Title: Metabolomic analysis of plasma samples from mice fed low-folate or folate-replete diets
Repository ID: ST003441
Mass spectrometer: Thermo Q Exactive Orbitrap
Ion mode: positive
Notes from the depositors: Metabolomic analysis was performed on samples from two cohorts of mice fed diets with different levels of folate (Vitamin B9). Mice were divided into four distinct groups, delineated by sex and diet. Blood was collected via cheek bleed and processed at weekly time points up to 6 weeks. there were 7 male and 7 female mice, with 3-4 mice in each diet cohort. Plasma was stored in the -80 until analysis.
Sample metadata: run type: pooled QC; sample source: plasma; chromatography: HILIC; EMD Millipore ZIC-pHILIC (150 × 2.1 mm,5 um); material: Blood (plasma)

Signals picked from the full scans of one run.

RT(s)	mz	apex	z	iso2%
639	144.993	5.6e4	-	-
639	275.164	5.6e4	-	-
639	210.899	5.5e4	-	-
640	190.993	2.1e5	-	-
640	212.013	1.8e5	-	-
640	229.199	7.4e4	-	-
640	441.297	6.2e4	-	-
640	98.071	5.2e4	-	-
640	469.938	5.0e4	-	-
642	853.494	7.7e4	-	-
642	275.104	6.3e4	-	-
642	250.178	4.7e4	-	-
643	212.974	7.3e4	-	-
644	163.075	1.1e5	-	-
644	318.939	9.8e4	-	-
644	151.097	9.7e4	-	-
644	219.134	9.5e4	-	-
644	262.103	7.8e4	-	-
644	393.290	7.7e4	-	-
644	166.123	7.6e4	-	-
644	135.107	6.6e4	-	-
644	137.106	5.6e4	-	-
644	74.068	5.4e4	-	-
644	169.097	5.0e4	-	-
644	381.880	4.5e4	-	-
645	391.960	2.0e5	-	-
645	161.096	9.1e4	-	-
645	563.996	8.8e4	-	-
645	395.919	7.5e4	-	-
645	140.959	7.0e4	-	-
645	151.050	6.1e4	-	-
645	135.096	5.4e4	-	-
646	710.785	1.4e5	-	-
646	156.102	5.8e4	-	-
646	335.158	5.2e4	-	-
646	125.038	4.9e4	-	-
648	413.266	6.5e4	-	-
648	129.139	5.2e4	-	-
649	244.933	7.5e4	-	-
649	157.097	5.8e4	-	-
